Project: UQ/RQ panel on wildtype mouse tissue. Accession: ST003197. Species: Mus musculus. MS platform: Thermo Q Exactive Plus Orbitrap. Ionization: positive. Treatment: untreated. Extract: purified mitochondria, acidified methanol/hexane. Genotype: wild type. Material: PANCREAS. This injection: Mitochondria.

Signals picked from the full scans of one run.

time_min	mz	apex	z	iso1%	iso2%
5.37	640.676	2.8e4	-	-	-
5.37	806.572	2.4e4	-	-	-
5.38	706.133	4.1e4	-	-	-
5.38	699.653	3.6e4	-	-	-
5.38	707.130	3.6e4	1	35	-
5.38	604.615	3.5e4	-	-	-
5.38	640.658	2.7e4	-	-	-
5.38	780.557	2.1e4	-	-	-
5.39	705.130	5.5e4	-	-	-
5.39	892.718	4.6e4	-	-	-
5.39	814.670	4.0e4	-	-	-
5.39	729.561	3.5e4	-	-	-
5.39	867.726	3.5e4	-	-	-
5.39	806.759	3.1e4	-	-	-
5.39	762.581	2.8e4	1	47	-
5.39	808.577	2.6e4	-	-	-
5.39	799.685	2.5e4	-	-	-
5.39	912.767	2.3e4	-	-	-
5.39	840.722	2.2e4	-	-	-
5.39	768.545	2.2e4	1	61	-
5.40	686.408	7.2e4	-	-	-
5.40	817.464	5.9e4	-	-	-
5.40	761.587	4.9e4	-	-	-
5.40	811.585	3.8e4	-	-	-
5.40	834.584	3.4e4	-	-	-
5.40	796.656	3.1e4	-	-	-
5.40	885.713	3.0e4	-	-	-
5.40	866.729	2.7e4	-	-	-
5.40	879.608	2.3e4	-	-	-
5.40	916.803	2.3e4	-	-	-
5.40	907.644	2.3e4	-	-	-
5.40	812.630	2.3e4	-	-	-
5.40	871.746	2.3e4	-	-	-
5.40	923.777	2.2e4	-	-	-
5.40	817.619	2.2e4	-	-	-
5.41	784.579	7.5e4	-	-	-
5.41	752.531	7.2e4	-	-	-
5.41	952.711	6.9e4	1	68	-
5.41	748.548	3.9e4	1	51	-
5.41	687.401	2.7e4	-	-	-
5.41	841.710	2.7e4	-	-	-
5.41	818.456	2.4e4	-	-	-
5.41	924.764	2.3e4	-	-	-
5.41	733.549	2.2e4	-	-	-
5.41	772.685	2.0e4	-	-	-
5.42	730.572	6.4e4	-	-	-
5.42	623.381	4.2e4	1	44	-
5.42	870.732	3.6e4	-	-	-
5.42	917.693	3.4e4	-	-	-
5.42	771.672	3.3e4	-	-	-
5.42	776.580	2.9e4	-	-	-
5.42	731.594	2.6e4	-	-	-
5.42	776.738	2.4e4	-	-	-
5.42	862.785	2.3e4	-	-	-
5.42	797.540	2.3e4	-	-	-
5.42	878.807	2.2e4	-	-	-
5.43	742.539	7.7e4	-	-	-
5.43	695.441	5.7e4	1	51	-
5.43	716.552	3.9e4	-	-	-
5.43	978.719	3.5e4	1	71	-
5.43	890.797	3.2e4	-	-	-
5.43	850.786	2.5e4	-	-	-
5.43	755.555	2.4e4	-	-	-
5.43	792.756	2.3e4	-	-	-
5.44	746.550	6.2e4	-	-	-
5.44	753.558	6.2e4	-	-	-
5.44	695.704	5.3e4	-	-	-
5.44	785.575	4.4e4	-	-	-
5.44	650.872	4.1e4	1	55	-
5.44	787.597	3.5e4	-	-	-
5.44	632.416	3.3e4	1	53	-
5.44	632.852	3.0e4	-	-	-
5.44	713.443	2.5e4	-	-	-
5.44	853.745	2.2e4	-	-	-
5.44	737.704	2.2e4	1	62	-
5.45	688.617	5.6e4	1	49	19
5.45	796.528	4.6e4	1	56	-
5.45	650.418	4.2e4	1	57	19
5.45	732.560	4.1e4	-	-	-
5.45	791.556	2.6e4	-	-	-
5.45	602.617	2.1e4	-	-	-
5.46	801.488	5.6e4	-	-	-
5.46	896.725	5.4e4	1	72	-
5.46	802.488	5.0e4	1	69	68
5.46	754.561	4.8e4	-	-	-
5.46	869.720	4.4e4	-	-	-
5.46	867.717	3.9e4	1	59	-
5.46	862.767	3.4e4	1	59	-
5.46	806.747	3.1e4	-	-	-
5.46	697.564	2.9e4	-	-	-
5.46	783.564	2.8e4	-	-	-
5.46	898.751	2.7e4	-	-	-
5.46	913.762	2.4e4	-	-	-
5.46	842.702	2.3e4	-	-	-
5.46	927.763	2.2e4	-	-	-
5.46	840.566	2.2e4	-	-	-
5.46	858.673	2.1e4	-	-	-
5.46	751.529	2.1e4	-	-	-
5.47	914.786	3.6e4	-	-	-
5.47	811.719	2.3e4	-	-	-
